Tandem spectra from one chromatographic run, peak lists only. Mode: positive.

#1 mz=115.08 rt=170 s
97.065 100
90.948 6
79.055 6

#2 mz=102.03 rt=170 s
79.018 100
97.008 33
88.024 29
78.997 15
91.002 6
84.053 4

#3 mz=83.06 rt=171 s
83.061 100
80.035 58

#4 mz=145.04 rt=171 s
121.966 100
122.019 89
103.956 13
84.960 8

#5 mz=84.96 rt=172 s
84.960 100
82.477 1

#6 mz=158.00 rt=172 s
125.003 100
106.992 83
97.008 24
78.998 9
158.003 7

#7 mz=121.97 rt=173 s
116.966 100
80.946 70
98.956 20

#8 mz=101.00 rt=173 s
83.050 100
89.003 15

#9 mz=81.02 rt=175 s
81.018 100
79.055 19
79.019 3

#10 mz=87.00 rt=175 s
77.999 100
85.008 64

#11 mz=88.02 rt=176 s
86.004 100
88.022 94
76.998 27
85.007 24
77.002 23
86.008 22
79.018 19

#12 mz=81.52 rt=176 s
79.018 100
79.055 66

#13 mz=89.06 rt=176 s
87.005 100
77.999 26

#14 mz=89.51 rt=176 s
87.005 100
77.999 24
75.497 4

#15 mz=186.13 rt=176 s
163.115 100
145.104 32
93.037 26
75.027 21
79.022 19
127.094 6
77.006 6
95.016 6

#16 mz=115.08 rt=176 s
97.065 100
79.055 4

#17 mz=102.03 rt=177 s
79.018 100
97.008 49
88.024 32
84.053 8
90.001 6
78.998 6

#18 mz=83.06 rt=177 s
83.061 100
80.035 44

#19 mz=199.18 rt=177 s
199.181 100
100.076 51
111.117 35
83.086 18
193.947 15

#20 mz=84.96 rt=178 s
84.960 100
85.029 19
85.065 12
85.051 2

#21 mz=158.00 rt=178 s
125.003 100
106.992 72
97.008 20
78.998 14
102.092 7

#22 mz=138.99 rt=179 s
115.970 100
79.949 24
121.029 19
97.960 11
93.071 6
116.972 5
83.050 5

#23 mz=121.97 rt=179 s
116.966 100
80.946 75
98.956 19

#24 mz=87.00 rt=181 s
87.045 100
87.005 38
87.081 8
87.092 5

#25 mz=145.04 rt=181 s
121.966 100
122.020 70
103.956 13
84.960 8
104.009 4

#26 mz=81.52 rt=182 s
79.018 100
79.055 88

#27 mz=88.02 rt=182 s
86.004 100
88.022 99
86.007 94
76.999 81

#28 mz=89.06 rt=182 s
87.005 100
77.999 23

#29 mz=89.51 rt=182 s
87.005 100
77.999 25
75.497 4

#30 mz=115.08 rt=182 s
97.065 100
79.055 17
90.948 6
87.044 4
112.146 4

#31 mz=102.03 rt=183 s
79.019 100
88.024 34
97.008 21
78.998 7

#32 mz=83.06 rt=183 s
83.061 100
80.035 68

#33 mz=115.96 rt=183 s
93.037 100
75.027 70
92.949 25
115.964 13
88.022 8
88.076 6

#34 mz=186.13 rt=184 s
163.115 100
145.104 38
93.037 27
79.021 22
75.027 20
95.016 13
107.052 6
127.094 6

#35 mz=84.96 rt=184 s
84.960 100
81.928 1

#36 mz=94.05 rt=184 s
82.014 100
80.035 88
80.945 42
82.995 24
91.001 23

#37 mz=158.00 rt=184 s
106.992 100
125.003 95
97.008 29
78.998 11

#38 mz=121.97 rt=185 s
116.966 100
80.946 77
98.956 21

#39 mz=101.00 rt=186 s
83.050 100
89.003 15
82.012 5

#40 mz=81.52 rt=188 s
79.018 100
79.055 98

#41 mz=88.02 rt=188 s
86.008 100
86.004 84
88.022 49
79.019 37
76.999 32
86.000 19

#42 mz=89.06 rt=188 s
87.005 100
77.999 25

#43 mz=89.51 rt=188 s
87.005 100
77.999 26

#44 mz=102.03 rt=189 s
79.018 100
97.008 35
88.024 25
78.998 13
84.053 8
91.002 8

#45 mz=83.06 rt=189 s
83.061 100
80.035 67

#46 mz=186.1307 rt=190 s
163.115 100
145.104 34
93.037 31
79.022 20
75.027 20
127.094 12
95.016 10
107.053 10
77.006 5

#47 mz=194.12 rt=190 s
194.117 100
170.973 33
135.044 20
141.971 19
136.111 2
142.979 2
156.957 2
152.962 2
118.955 2
82.934 2
108.149 1
116.967 1
76.037 1

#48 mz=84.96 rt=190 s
84.960 100
85.029 20
85.065 12
85.051 2
84.912 1

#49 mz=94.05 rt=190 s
80.035 100
82.014 90
80.946 67
92.000 29
91.002 22
85.906 15

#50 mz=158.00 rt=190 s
125.003 100
106.992 80
97.008 22
78.998 13
102.092 11

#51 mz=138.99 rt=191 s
115.970 100
79.949 22
121.029 21
97.960 12
116.972 6
93.070 6
121.101 5
83.050 4

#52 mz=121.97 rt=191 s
116.966 100
80.946 70
98.956 21

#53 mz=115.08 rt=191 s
97.065 100
91.949 5

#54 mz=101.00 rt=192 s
83.050 100
89.002 10
98.008 8

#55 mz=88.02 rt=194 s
86.004 100
88.022 90
76.999 38
86.008 30
85.007 16

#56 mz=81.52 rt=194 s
79.019 100
79.055 91

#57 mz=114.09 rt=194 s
114.092 100
90.948 60
91.058 9

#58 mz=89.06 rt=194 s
87.005 100
77.999 24

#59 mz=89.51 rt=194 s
87.005 100
77.999 25
75.497 4

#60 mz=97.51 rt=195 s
86.007 100
79.055 55
86.004 55
76.999 27
95.009 13

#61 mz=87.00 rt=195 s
77.999 100

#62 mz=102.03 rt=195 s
79.018 100
88.024 30
97.008 16
91.002 5

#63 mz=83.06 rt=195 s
83.061 100
80.035 19

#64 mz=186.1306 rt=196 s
163.115 100
145.104 35
75.027 22
93.037 21
79.022 20
127.094 11
95.016 11
107.053 9
77.006 4

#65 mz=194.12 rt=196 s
194.117 100
170.973 36
135.044 28
141.970 22
136.112 8
142.979 7
156.958 3
107.050 2
111.121 2
191.914 2
82.934 2
95.918 1
93.991 1

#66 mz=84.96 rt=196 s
84.960 100
85.029 18
85.065 10
85.052 2

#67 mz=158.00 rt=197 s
125.003 100
106.992 92
97.008 21
78.998 14
102.092 13
158.003 8

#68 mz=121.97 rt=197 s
116.966 100
80.946 75
98.956 21

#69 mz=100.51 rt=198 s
83.050 100
83.086 66
89.003 63
86.004 61
76.999 20
98.007 19
82.074 9

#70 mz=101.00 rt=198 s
83.050 100
89.003 12
83.086 4
101.004 4

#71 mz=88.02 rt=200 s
86.007 100
88.022 78
76.999 36
85.007 27
86.003 23

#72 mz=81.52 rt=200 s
79.018 100
79.055 69

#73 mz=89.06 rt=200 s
87.005 100
77.999 29

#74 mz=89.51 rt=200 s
87.005 100
77.999 24

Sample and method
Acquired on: Q Exactive
Preparation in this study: 137 standards mixed equimolar at 10 uM, serial 1:10 dilutions to 100 pM; analysed on a Q Exactive, injected in triplicate on different days.
Material: mixture of 137 standard compounds
Run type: standard
Method: Q Exactive
Dose: 10 nM
Dataset: 137 Standarts QE No Background
Keywords: Calibration Curve, 137 Standards
Repository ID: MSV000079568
